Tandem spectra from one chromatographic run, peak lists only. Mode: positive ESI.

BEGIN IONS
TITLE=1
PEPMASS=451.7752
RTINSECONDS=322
62.9282 800
65.0376 380
67.0539 620
69.0696 530
70.0643 503
71.0845 377
73.0282 280
77.0377 515
79.0537 468
81.0691 443
87.0433 327
89.0594 999
91.0537 519
95.0850 426
END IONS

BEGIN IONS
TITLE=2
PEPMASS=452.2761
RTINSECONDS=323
62.9285 769
67.0538 958
69.0691 465
70.0649 477
71.0854 326
77.0380 455
79.0536 579
81.0690 634
89.0592 999
91.0537 588
93.0691 336
95.0843 491
168.1375 524
362.2665 326
END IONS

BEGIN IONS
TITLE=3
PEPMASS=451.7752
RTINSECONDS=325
62.9286 580
67.0538 999
69.0693 584
70.0645 421
71.0851 366
77.0380 339
79.0534 451
81.0695 605
87.0436 287
89.0589 790
91.0534 504
93.0686 347
95.0850 446
168.1376 410
END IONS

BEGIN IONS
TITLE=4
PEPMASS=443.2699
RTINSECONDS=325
62.9288 725
67.0537 826
69.0694 566
70.0644 524
71.0849 319
77.0380 419
79.0534 470
81.0696 534
89.0590 999
91.0537 512
95.0849 446
131.0840 344
168.1382 329
362.2674 338
END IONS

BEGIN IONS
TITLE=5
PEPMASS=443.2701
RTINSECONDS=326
62.9283 705
67.0536 824
69.0693 617
70.0646 632
77.0377 499
79.0542 534
81.0692 480
89.0595 999
91.0531 539
93.0691 440
95.0851 431
121.1001 430
131.0843 462
168.1371 387
END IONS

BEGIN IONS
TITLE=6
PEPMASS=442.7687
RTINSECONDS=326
62.9283 742
67.0537 722
69.0696 348
70.0648 400
77.0376 543
79.0533 412
81.0694 540
89.0591 999
91.0533 524
93.0687 368
107.0835 322
121.1000 463
131.0844 515
362.2672 307
END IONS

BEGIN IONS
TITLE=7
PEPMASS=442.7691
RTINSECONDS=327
62.9287 734
67.0542 506
69.0692 364
70.0642 600
77.0379 481
79.0536 424
81.0692 430
89.0592 999
91.0539 515
93.0689 362
95.0850 359
121.0997 477
123.0794 301
131.0840 511
END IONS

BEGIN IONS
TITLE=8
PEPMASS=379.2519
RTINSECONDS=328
62.9282 667
67.0536 424
69.0699 326
70.0641 364
71.0487 326
77.0378 436
79.0534 407
81.0686 405
87.0433 404
89.0590 999
91.0530 395
95.0848 352
121.0999 402
131.0842 329
END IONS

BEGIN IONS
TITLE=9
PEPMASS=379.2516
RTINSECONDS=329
62.9284 578
64.9260 289
67.0536 489
69.0697 353
70.0645 383
71.0485 315
71.0846 293
77.0379 341
79.0538 360
81.0695 385
89.0592 999
91.0536 363
93.0686 281
133.0862 270
END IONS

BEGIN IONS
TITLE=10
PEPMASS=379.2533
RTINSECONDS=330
62.9282 553
67.0537 370
69.0693 246
70.0649 421
71.0483 251
71.0857 288
73.0277 224
77.0384 446
79.0532 289
81.0691 334
87.0432 269
89.0590 999
91.0534 322
95.0841 249
END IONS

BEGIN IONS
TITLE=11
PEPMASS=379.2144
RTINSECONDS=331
62.9221 633
64.9201 284
67.0470 460
69.0624 320
70.0581 414
71.0415 271
71.0779 321
73.0204 226
77.0304 450
79.0455 303
81.0609 388
87.0346 372
89.0507 999
91.0440 333
END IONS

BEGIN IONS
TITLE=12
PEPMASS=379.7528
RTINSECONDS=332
62.9286 659
64.9260 278
67.0533 522
69.0695 361
70.0654 409
71.0487 238
77.0384 493
79.0534 327
81.0690 396
87.0432 373
89.0595 999
91.0536 242
95.0848 373
133.0859 241
END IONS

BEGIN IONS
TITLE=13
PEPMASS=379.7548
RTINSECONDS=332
62.9285 615
64.9261 335
67.0534 355
70.0651 367
71.0494 294
71.0844 295
73.0278 304
77.0380 428
79.0537 297
81.0692 295
87.0436 288
89.0592 999
91.0534 419
95.0850 269
END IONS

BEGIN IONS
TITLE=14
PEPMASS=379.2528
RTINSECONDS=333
62.9284 535
64.9266 278
67.0532 430
69.0693 256
70.0644 392
71.0493 336
71.0849 314
77.0382 436
79.0535 302
81.0690 283
87.0434 284
89.0590 999
91.0533 330
133.0851 289
END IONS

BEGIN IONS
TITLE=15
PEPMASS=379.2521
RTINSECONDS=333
62.9286 572
64.9266 270
65.0381 232
67.0536 478
69.0688 390
70.0649 481
71.0483 245
71.0850 283
77.0377 403
81.0688 331
87.0432 283
89.0591 999
91.0540 321
95.0849 290
END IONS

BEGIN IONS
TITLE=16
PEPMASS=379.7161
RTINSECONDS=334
62.9223 612
64.9201 257
67.0471 414
69.0621 285
70.0578 322
71.0417 255
71.0785 264
73.0206 290
77.0310 335
79.0459 305
81.0613 303
87.0354 291
89.0509 999
91.0449 251
END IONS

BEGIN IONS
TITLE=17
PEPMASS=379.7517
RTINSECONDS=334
62.9284 495
64.9270 284
67.0538 340
69.0695 357
70.0650 438
71.0852 365
73.0281 238
77.0379 297
81.0690 305
87.0430 228
89.0590 999
91.0536 339
95.0845 281
133.0863 222
END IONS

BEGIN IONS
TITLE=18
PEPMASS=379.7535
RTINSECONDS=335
62.9285 592
64.9261 297
67.0536 307
69.0695 380
70.0652 316
71.0846 345
77.0377 389
79.0534 277
81.0691 313
87.0433 273
89.0589 999
91.0532 342
95.0846 256
133.0849 245
END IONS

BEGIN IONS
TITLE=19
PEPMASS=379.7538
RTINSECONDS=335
62.9283 607
64.9269 275
67.0539 559
69.0693 353
70.0646 387
71.0845 295
73.0277 300
77.0378 331
79.0532 300
81.0686 355
83.0849 317
87.0434 273
89.0589 999
91.0534 310
END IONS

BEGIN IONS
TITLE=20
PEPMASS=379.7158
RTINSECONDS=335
62.9224 516
64.9210 253
67.0468 400
69.0623 274
70.0579 403
71.0779 255
73.0200 245
77.0301 387
79.0456 260
81.0613 398
87.0346 272
89.0502 999
91.0446 307
133.0731 299
END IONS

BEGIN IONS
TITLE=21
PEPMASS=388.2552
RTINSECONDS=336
62.9283 558
64.9263 228
67.0536 362
69.0694 266
70.0647 460
71.0484 275
71.0853 272
77.0378 303
79.0537 328
81.0692 348
89.0589 999
91.0536 309
95.0848 318
133.0862 216
END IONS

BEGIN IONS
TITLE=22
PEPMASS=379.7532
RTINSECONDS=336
62.9283 465
64.9268 292
67.0541 400
69.0695 384
70.0649 355
71.0847 295
73.0283 293
77.0377 341
79.0536 359
81.0688 322
87.0440 304
89.0590 999
91.0540 301
95.0850 316
END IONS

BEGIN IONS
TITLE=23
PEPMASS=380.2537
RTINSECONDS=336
62.9285 717
64.9267 285
67.0537 325
69.0694 348
70.0650 498
71.0846 284
73.0278 286
77.0379 519
79.0540 285
81.0693 372
87.0428 326
89.0592 999
91.0534 518
95.0842 325
END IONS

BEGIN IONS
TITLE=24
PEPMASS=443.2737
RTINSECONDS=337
62.9286 514
64.9270 319
67.0537 433
69.0693 411
70.0648 461
71.0481 223
71.0850 380
77.0381 440
79.0539 221
81.0688 278
87.0439 338
89.0590 999
91.0538 448
95.0849 309
END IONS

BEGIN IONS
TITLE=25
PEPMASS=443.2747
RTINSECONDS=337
62.9285 617
64.9265 241
67.0537 481
69.0695 364
70.0655 466
71.0484 271
71.0850 377
77.0379 417
81.0694 436
87.0430 339
89.0594 999
91.0536 439
95.0848 321
105.0694 264
END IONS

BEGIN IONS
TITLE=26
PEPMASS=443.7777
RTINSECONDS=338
62.9286 586
64.9272 271
67.0535 437
69.0695 326
70.0646 351
71.0848 369
77.0380 278
79.0537 325
81.0692 268
87.0434 271
89.0591 999
91.0532 319
95.0855 237
133.0865 214
END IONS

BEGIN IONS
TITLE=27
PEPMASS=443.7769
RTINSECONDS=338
62.9285 491
67.0537 354
69.0695 353
70.0649 488
71.0851 335
73.0277 272
77.0379 389
79.0537 234
81.0691 450
89.0594 999
91.0533 285
93.0694 237
95.0852 342
107.0846 228
END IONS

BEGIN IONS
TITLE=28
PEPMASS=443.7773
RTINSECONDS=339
62.9285 785
64.9269 290
67.0533 502
69.0698 475
70.0650 309
71.0486 272
71.0848 452
77.0379 445
79.0530 331
81.0690 386
87.0431 425
89.0591 999
91.0530 441
95.0842 286
END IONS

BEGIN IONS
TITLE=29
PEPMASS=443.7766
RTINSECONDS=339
62.9283 542
67.0540 299
69.0689 337
70.0641 368
71.0483 309
71.0853 383
77.0377 353
79.0533 354
81.0690 307
87.0433 340
89.0591 999
91.0529 395
95.0847 289
168.1369 318
END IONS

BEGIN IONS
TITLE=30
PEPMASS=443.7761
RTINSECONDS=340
62.9286 589
67.0539 473
69.0692 362
70.0648 484
77.0383 490
81.0692 438
89.0592 999
91.0535 415
95.0846 375
154.1215 365
168.1371 793
201.1267 481
219.1368 382
362.2661 656
END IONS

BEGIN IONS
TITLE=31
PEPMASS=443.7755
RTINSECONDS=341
89.0589 279
91.0537 283
113.0586 243
126.1267 298
135.0794 256
154.1213 447
159.1158 423
168.1373 848
173.1312 374
183.1160 310
201.1263 647
219.1368 545
220.1689 307
362.2675 999
END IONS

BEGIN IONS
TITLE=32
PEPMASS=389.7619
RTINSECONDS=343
113.0588 156
126.1268 183
135.0797 189
151.1110 181
154.1219 396
159.1161 358
168.1378 999
173.1316 284
183.1163 222
201.1268 531
219.1375 467
220.1690 410
362.2686 980
363.2711 203
END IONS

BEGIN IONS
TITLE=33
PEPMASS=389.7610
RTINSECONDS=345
113.0588 155
126.1269 180
135.0797 172
151.1110 175
154.1220 375
159.1161 340
168.1380 967
173.1316 268
183.1162 219
201.1270 512
219.1375 472
220.1690 419
362.2687 999
363.2713 185
END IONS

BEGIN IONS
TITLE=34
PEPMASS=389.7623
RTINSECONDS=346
113.0589 143
126.1269 188
135.0794 171
151.1106 184
154.1218 419
159.1160 336
168.1376 999
173.1313 274
183.1157 237
201.1268 518
219.1371 471
220.1686 397
362.2681 935
363.2708 200
END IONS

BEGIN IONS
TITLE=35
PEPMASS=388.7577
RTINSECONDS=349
60.0802 138
62.9280 177
67.0536 201
69.0693 126
71.0846 143
77.0377 145
81.0695 143
87.0432 142
89.0594 999
91.0538 122
109.0993 125
133.0854 269
168.1372 188
362.2662 121
END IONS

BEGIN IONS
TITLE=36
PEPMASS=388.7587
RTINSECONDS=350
60.0806 216
62.9283 138
67.0537 215
69.0692 125
70.0650 134
71.0848 120
77.0381 140
81.0696 143
87.0435 126
89.0593 999
91.0537 124
93.0693 102
109.1003 116
133.0848 190
END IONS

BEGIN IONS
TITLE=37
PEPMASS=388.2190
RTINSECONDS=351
60.0747 153
62.9223 124
67.0471 139
69.0628 140
70.0575 111
71.0779 109
77.0305 109
79.0457 88
87.0351 123
89.0502 999
91.0445 106
95.0755 123
109.0897 86
133.0717 205
END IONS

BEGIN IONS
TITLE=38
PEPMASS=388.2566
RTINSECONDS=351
60.0804 125
62.9283 137
64.9267 72
67.0537 129
69.0694 84
70.0648 88
71.0850 146
77.0383 90
81.0693 100
87.0430 110
89.0592 999
91.0541 95
93.0689 80
133.0847 160
END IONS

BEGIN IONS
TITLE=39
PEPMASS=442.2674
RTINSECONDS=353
62.9285 132
67.0536 137
69.0695 163
70.0648 102
71.0848 134
77.0379 113
79.0535 84
81.0687 99
83.0855 79
87.0435 89
89.0591 999
91.0537 77
95.0849 79
133.0853 151
END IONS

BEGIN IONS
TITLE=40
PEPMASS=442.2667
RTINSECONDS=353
62.9284 144
67.0538 133
69.0695 160
70.0650 98
71.0848 112
73.0277 98
77.0382 98
79.0534 87
81.0697 129
87.0433 82
89.0593 999
91.0534 92
95.0847 90
133.0851 136
END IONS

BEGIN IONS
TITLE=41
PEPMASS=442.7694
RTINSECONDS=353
62.9284 123
67.0536 127
69.0693 153
70.0648 103
71.0490 77
71.0851 166
73.0275 101
77.0380 99
81.0690 124
87.0436 87
89.0592 999
91.0537 101
95.0849 92
133.0849 150
END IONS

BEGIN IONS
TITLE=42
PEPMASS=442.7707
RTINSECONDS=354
62.9286 147
67.0534 148
69.0696 172
70.0653 105
71.0486 89
71.0849 167
73.0282 104
77.0382 110
81.0690 159
87.0431 103
89.0592 999
91.0537 92
95.0847 132
133.0850 138
END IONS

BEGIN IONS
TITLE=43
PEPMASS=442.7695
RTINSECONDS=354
62.9284 159
67.0535 141
69.0695 186
70.0647 126
71.0848 194
73.0279 97
77.0381 88
81.0691 115
85.1004 95
87.0433 102
89.0592 999
91.0538 124
95.0845 122
133.0851 143
END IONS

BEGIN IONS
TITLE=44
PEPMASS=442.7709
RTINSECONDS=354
62.9283 181
67.0535 155
69.0694 190
70.0643 131
71.0851 217
73.0280 132
77.0381 118
79.0535 120
81.0690 134
83.0848 108
87.0431 115
89.0593 999
95.0844 113
133.0856 174
END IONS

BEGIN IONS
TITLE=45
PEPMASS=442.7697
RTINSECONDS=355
62.9283 194
67.0536 172
69.0693 171
70.0647 130
71.0485 105
71.0854 178
77.0379 138
81.0695 120
87.0437 113
89.0592 999
91.0540 120
93.0688 113
95.0846 131
133.0855 138
END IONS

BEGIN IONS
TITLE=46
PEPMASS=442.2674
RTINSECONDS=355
62.9284 215
67.0534 190
69.0695 197
70.0647 121
71.0488 117
71.0849 181
77.0384 109
79.0535 101
81.0691 145
87.0437 123
89.0591 999
91.0540 128
95.0852 117
133.0867 123
END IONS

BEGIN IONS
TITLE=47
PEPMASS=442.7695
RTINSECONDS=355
62.9284 211
64.9267 113
67.0533 222
69.0692 213
70.0651 116
71.0855 228
73.0278 142
79.0533 127
81.0692 190
87.0435 141
89.0591 999
91.0536 156
95.0849 125
133.0845 163
END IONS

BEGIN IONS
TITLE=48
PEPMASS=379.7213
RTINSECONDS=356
62.9227 269
64.9207 115
67.0480 220
69.0633 242
70.0587 150
71.0790 240
73.0216 139
77.0313 185
79.0468 140
81.0618 160
87.0357 117
89.0516 999
95.0762 160
133.0739 150
END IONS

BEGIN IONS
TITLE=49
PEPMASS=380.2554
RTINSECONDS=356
62.9283 289
67.0532 200
69.0697 243
70.0648 147
71.0854 270
73.0280 164
77.0379 179
79.0538 156
81.0693 182
87.0427 125
89.0591 999
91.0538 142
95.0841 145
133.0852 169
END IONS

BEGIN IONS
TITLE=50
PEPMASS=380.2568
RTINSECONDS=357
62.9284 289
67.0534 313
69.0695 331
70.0642 200
71.0849 264
73.0282 179
77.0377 209
81.0694 190
83.0852 169
87.0435 191
89.0590 999
91.0537 187
95.0846 156
133.0858 179
END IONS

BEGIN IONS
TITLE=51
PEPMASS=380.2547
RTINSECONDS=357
62.9285 283
67.0535 244
69.0693 251
70.0647 196
71.0851 297
73.0277 205
77.0379 186
81.0698 199
83.0848 154
87.0435 183
89.0592 999
93.0692 146
95.0845 195
133.0855 171
END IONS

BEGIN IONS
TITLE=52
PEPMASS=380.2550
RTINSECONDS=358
62.9285 264
67.0534 244
69.0692 275
70.0651 191
71.0851 288
73.0282 164
77.0377 175
79.0536 162
81.0693 171
83.0848 176
87.0434 196
89.0591 999
91.0537 196
133.0853 160
END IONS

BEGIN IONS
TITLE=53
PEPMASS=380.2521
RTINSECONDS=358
62.9284 286
64.9260 153
67.0539 200
69.0697 268
70.0649 160
71.0852 282
73.0279 195
77.0379 174
81.0689 170
87.0437 136
89.0590 999
91.0535 144
95.0847 205
133.0851 203
END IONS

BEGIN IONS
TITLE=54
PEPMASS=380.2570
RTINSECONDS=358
62.9280 265
67.0535 240
69.0696 239
70.0649 196
71.0846 365
73.0277 248
77.0379 218
79.0534 151
81.0695 197
87.0435 158
89.0588 999
91.0533 229
95.0845 196
133.0856 201
END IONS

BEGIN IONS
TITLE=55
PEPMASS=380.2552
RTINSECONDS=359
62.9284 333
67.0537 362
69.0692 297
70.0646 259
71.0850 337
73.0275 219
77.0378 219
79.0532 175
81.0690 207
87.0438 191
89.0592 999
91.0538 221
95.0849 220
133.0853 199
END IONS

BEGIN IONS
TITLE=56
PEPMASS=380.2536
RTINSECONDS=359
62.9286 279
67.0537 220
69.0692 254
70.0646 177
71.0488 145
71.0848 321
73.0275 225
77.0378 167
79.0537 160
81.0689 212
89.0591 999
91.0535 214
95.0848 212
133.0854 184
END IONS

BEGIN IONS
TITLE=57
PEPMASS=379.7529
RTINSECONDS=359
62.9288 335
64.9264 162
67.0535 241
69.0691 243
70.0646 250
71.0851 454
73.0278 183
77.0380 224
81.0690 230
85.1005 182
89.0591 999
91.0537 208
95.0854 163
133.0854 181
END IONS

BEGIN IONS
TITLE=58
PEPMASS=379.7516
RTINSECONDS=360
62.9282 321
67.0537 269
69.0696 258
70.0650 210
71.0851 288
73.0275 216
77.0377 237
79.0535 171
81.0695 185
87.0436 204
89.0589 999
91.0533 178
95.0849 217
133.0852 208
END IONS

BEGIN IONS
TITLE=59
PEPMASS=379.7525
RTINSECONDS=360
62.9285 326
67.0537 253
69.0696 271
70.0646 231
71.0849 376
73.0282 151
77.0378 206
81.0693 215
83.0846 161
87.0430 203
89.0592 999
91.0539 209
95.0846 218
133.0851 243
END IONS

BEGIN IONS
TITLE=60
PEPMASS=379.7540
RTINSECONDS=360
62.9286 430
67.0535 239
69.0691 263
70.0648 217
71.0850 352
73.0276 173
77.0378 240
79.0539 178
81.0687 190
87.0432 175
89.0591 999
91.0537 226
95.0851 231
133.0856 195
END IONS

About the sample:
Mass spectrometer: 6540 Q-TOF LC/MS
Preparation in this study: Purified toxin standards analysed by reverse-phase LC-MS/MS on an Agilent 6540 Q-TOF.
Run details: material: azaspiracid AZA-33; run type: standard
Data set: MetaboLights MTBLS599 - GNPS Marine toxins spectral database for dereplication purpose
Repository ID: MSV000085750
